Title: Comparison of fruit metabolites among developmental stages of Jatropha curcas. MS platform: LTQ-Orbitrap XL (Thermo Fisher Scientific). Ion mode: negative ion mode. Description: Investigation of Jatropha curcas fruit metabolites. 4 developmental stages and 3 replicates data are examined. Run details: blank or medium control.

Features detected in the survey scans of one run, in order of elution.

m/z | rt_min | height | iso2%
263.131 | 23.64 | 3.5e4 | -
197.920 | 23.64 | 3.2e4 | -
577.155 | 23.64 | 2.9e4 | -
867.291 | 23.70 | 3.8e4 | -
577.015 | 23.70 | 3.3e4 | -
661.389 | 23.70 | 3.3e4 | -
267.967 | 23.73 | 4.6e4 | -
577.221 | 23.76 | 5.1e4 | -
348.109 | 23.76 | 4.2e4 | -
866.298 | 23.79 | 4.9e4 | -
577.291 | 23.79 | 4.4e4 | -
577.202 | 23.82 | 5.3e4 | -
348.093 | 23.82 | 4.5e4 | -
1042.610 | 23.82 | 3.5e4 | -
577.141 | 23.85 | 5.5e4 | -
478.058 | 23.85 | 5.3e4 | -
350.104 | 23.85 | 4.0e4 | -
577.105 | 23.88 | 5.9e4 | -
473.974 | 23.91 | 3.2e4 | -
261.152 | 23.94 | 2.9e4 | -
577.255 | 24.00 | 4.8e4 | -
385.081 | 24.03 | 3.5e4 | -
335.056 | 24.03 | 3.3e4 | -
256.935 | 24.03 | 2.9e4 | -
1041.607 | 24.06 | 5.6e4 | -
218.958 | 24.06 | 4.3e4 | -
366.112 | 24.06 | 4.2e4 | -
577.279 | 24.06 | 4.2e4 | -
248.077 | 24.06 | 3.9e4 | -
829.318 | 24.06 | 3.7e4 | -
144.991 | 24.11 | 6.1e4 | -
188.708 | 24.11 | 5.1e4 | -
348.109 | 24.17 | 6.9e4 | -
321.173 | 24.17 | 5.7e4 | -
577.140 | 24.17 | 5.1e4 | -
867.290 | 24.17 | 3.4e4 | -
577.127 | 24.20 | 4.8e4 | -
193.090 | 24.20 | 3.3e4 | -
265.970 | 24.23 | 6.4e4 | -
592.048 | 24.23 | 4.1e4 | -
700.209 | 24.26 | 5.7e4 | -
254.938 | 24.26 | 5.3e4 | -
247.136 | 24.29 | 4.1e4 | -
348.087 | 24.29 | 3.8e4 | -
409.889 | 24.29 | 2.9e4 | -
283.954 | 24.32 | 5.6e4 | -
577.168 | 24.32 | 4.3e4 | -
715.220 | 24.35 | 3.8e4 | -
220.965 | 24.35 | 3.3e4 | -
577.151 | 24.38 | 3.9e4 | -
198.982 | 24.41 | 7.0e4 | -
348.090 | 24.41 | 6.2e4 | -
661.387 | 24.47 | 5.0e4 | -
412.100 | 24.47 | 3.2e4 | -
366.112 | 24.50 | 4.5e4 | -
1100.679 | 24.53 | 6.4e4 | -
577.091 | 24.53 | 6.2e4 | -
197.922 | 24.53 | 3.0e4 | -
283.066 | 24.56 | 3.3e4 | -
180.973 | 24.56 | 3.2e4 | -
829.314 | 24.58 | 5.2e4 | -
577.182 | 24.58 | 4.7e4 | -
577.379 | 24.61 | 4.4e4 | -
791.677 | 24.64 | 2.9e4 | -
577.200 | 24.67 | 6.3e4 | -
573.067 | 24.67 | 5.6e4 | -
577.152 | 24.67 | 4.2e4 | -
394.053 | 24.67 | 3.9e4 | -
218.957 | 24.70 | 5.3e4 | -
577.349 | 24.70 | 4.3e4 | -
304.099 | 24.70 | 4.1e4 | -
140.986 | 24.76 | 5.1e4 | -
577.273 | 24.76 | 4.2e4 | -
577.287 | 24.76 | 3.7e4 | -
577.336 | 24.76 | 3.4e4 | -
160.842 | 24.76 | 3.1e4 | -
917.333 | 24.76 | 2.9e4 | -
423.944 | 24.79 | 4.7e4 | -
577.128 | 24.79 | 4.1e4 | -
220.966 | 24.79 | 3.3e4 | -
728.237 | 24.85 | 3.1e4 | -
577.104 | 24.88 | 5.8e4 | -
188.732 | 24.88 | 3.4e4 | -
649.190 | 24.91 | 5.3e4 | -
577.296 | 24.97 | 3.2e4 | -
198.982 | 25.00 | 6.9e4 | -
488.961 | 25.00 | 5.1e4 | -
577.263 | 25.00 | 3.1e4 | -
791.674 | 25.00 | 2.9e4 | -
592.049 | 25.03 | 7.0e4 | -
254.938 | 25.06 | 3.9e4 | -
577.274 | 25.06 | 3.2e4 | -
348.089 | 25.09 | 6.1e4 | -
577.210 | 25.09 | 5.7e4 | -
577.110 | 25.14 | 6.0e4 | -
511.033 | 25.14 | 4.9e4 | -
267.967 | 25.17 | 4.1e4 | -
577.050 | 25.17 | 3.2e4 | -
412.099 | 25.17 | 3.0e4 | -
446.068 | 25.20 | 3.1e4 | -
